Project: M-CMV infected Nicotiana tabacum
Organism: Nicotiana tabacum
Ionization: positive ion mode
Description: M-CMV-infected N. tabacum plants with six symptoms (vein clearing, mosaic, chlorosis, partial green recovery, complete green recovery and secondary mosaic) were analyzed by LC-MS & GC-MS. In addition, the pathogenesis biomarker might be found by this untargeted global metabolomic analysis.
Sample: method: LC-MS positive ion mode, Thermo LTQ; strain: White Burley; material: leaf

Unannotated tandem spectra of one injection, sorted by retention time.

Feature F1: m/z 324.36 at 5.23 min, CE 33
peak_mz = 306.40; 305.49; 99.97; 287.28; 288.24; 221.25; 280.28; 286.32; 244.25; 262.39; 261.35; 307.40; 113.00; 235.22; 304.53; 220.21; 243.23; 259.31; 207.24; 250.29; 278.28; 245.17; 239.15; 258.31; 277.34; 99.21; 222.36; 191.25
Int. = 100.0; 36.4; 28.8; 22.6; 21.1; 11.0; 8.9; 8.8; 8.7; 8.1; 7.4; 7.4; 7.3; 6.5; 5.6; 5.6; 5.1; 4.8; 4.4; 4.3; 4.1; 4.0; 4.0; 3.8; 3.4; 3.3; 3.3; 3.1

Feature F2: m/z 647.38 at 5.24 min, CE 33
peak_mz = 324.42; 323.67; 306.29; 325.44
Int. = 100.0; 26.7; 3.0; 2.7

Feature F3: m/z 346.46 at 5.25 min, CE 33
peak_mz = 328.40; 311.29; 327.45; 175.15; 289.43; 272.95; 346.45; 253.36; 329.34; 135.21; 223.50; 317.44; 319.11; 240.52; 170.76; 271.47; 169.00; 303.34; 287.48; 205.34; 151.17; 242.37; 199.21; 157.15; 283.46
Int. = 100.0; 88.8; 76.1; 55.2; 49.0; 34.6; 34.3; 29.8; 28.5; 28.1; 20.4; 18.5; 15.4; 11.6; 10.9; 10.9; 10.8; 10.7; 10.4; 9.9; 7.9; 6.6; 5.9; 5.4; 4.4

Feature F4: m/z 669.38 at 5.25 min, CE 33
peak_mz = 346.41; 345.43; 344.54; 347.40; 357.38; 377.36
Int. = 100.0; 32.6; 4.2; 4.1; 2.8; 2.3

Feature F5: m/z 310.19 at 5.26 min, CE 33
peak_mz = 293.36; 292.47; 291.27; 265.25; 277.28; 273.33; 263.12; 230.28; 221.22; 142.84; 278.35; 160.90; 253.07; 135.07; 274.28; 279.13; 280.97; 264.13; 275.24; 209.05
Int. = 100.0; 32.8; 23.3; 14.2; 8.2; 6.7; 6.0; 5.2; 5.1; 4.7; 4.0; 4.0; 3.7; 3.5; 3.3; 3.1; 2.5; 2.5; 2.3; 2.1

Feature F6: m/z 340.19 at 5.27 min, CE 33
peak_mz = 322.09; 287.15; 261.34; 243.27; 203.11; 269.36; 304.40; 305.31; 229.18; 260.67; 177.10; 221.03; 195.10; 137.14; 259.19; 247.24; 179.25; 312.17; 159.01
Int. = 100.0; 85.5; 45.5; 24.9; 16.1; 15.7; 9.6; 8.9; 7.9; 7.7; 7.5; 4.9; 4.4; 4.0; 3.9; 2.6; 2.5; 2.2; 2.1

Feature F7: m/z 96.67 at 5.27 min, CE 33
peak_mz = 95.88; 96.82
Int. = 100.0; 24.4

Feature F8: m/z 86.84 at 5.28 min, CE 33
peak_mz = 86.95; 86.09
Int. = 100.0; 17.1

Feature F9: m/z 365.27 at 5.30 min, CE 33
peak_mz = 243.18; 244.15; 347.31; 320.47; 333.33; 319.29; 346.47; 329.16; 237.20
Int. = 100.0; 13.6; 6.5; 6.2; 5.2; 4.3; 3.5; 3.1; 2.3

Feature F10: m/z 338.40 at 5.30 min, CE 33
peak_mz = 321.34; 303.36; 320.24; 319.23; 304.55; 322.40; 226.37; 254.31; 268.36; 135.14; 285.30; 149.01; 240.29; 282.26; 212.26; 184.21; 177.21; 267.30; 291.34; 163.09; 191.22; 181.14; 198.19; 170.00; 306.38; 279.19; 247.29; 241.19
Int. = 100.0; 66.5; 30.1; 18.0; 7.5; 6.4; 5.5; 4.8; 4.4; 4.3; 4.2; 4.1; 4.1; 4.1; 4.0; 3.7; 3.3; 3.3; 3.2; 3.0; 2.9; 2.7; 2.7; 2.7; 2.6; 2.5; 2.5; 2.5

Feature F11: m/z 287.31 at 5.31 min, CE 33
peak_mz = 269.21; 205.12; 229.23; 243.23; 245.15; 163.05; 203.17; 199.13; 191.29; 213.24; 187.25; 173.16; 227.38; 177.15; 175.23; 145.14; 185.21; 201.11; 147.13; 215.22; 159.09; 217.26; 123.03; 161.15; 109.04; 193.23; 133.10; 121.07
Int. = 100.0; 42.8; 35.0; 25.6; 20.6; 17.8; 10.9; 10.7; 10.6; 9.5; 9.4; 8.4; 7.4; 6.9; 6.9; 6.0; 5.7; 5.5; 5.5; 5.3; 4.9; 4.5; 4.5; 4.3; 4.2; 4.2; 4.0; 3.9

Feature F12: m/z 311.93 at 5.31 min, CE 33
peak_mz = 293.24; 265.33; 294.24; 140.96; 279.23; 159.13; 275.28; 295.23; 255.20; 142.86; 280.10; 135.13; 95.11; 237.27; 181.16; 251.17; 282.59; 285.19; 247.46; 266.39; 223.02; 283.55; 188.02; 227.20; 277.43; 189.06; 195.19; 267.32
Int. = 100.0; 80.9; 31.0; 20.3; 14.2; 13.4; 11.7; 8.9; 7.6; 6.4; 5.9; 5.6; 5.6; 5.5; 5.0; 4.9; 4.7; 4.6; 4.4; 4.4; 4.3; 4.1; 4.1; 3.9; 3.7; 3.7; 3.2; 3.1
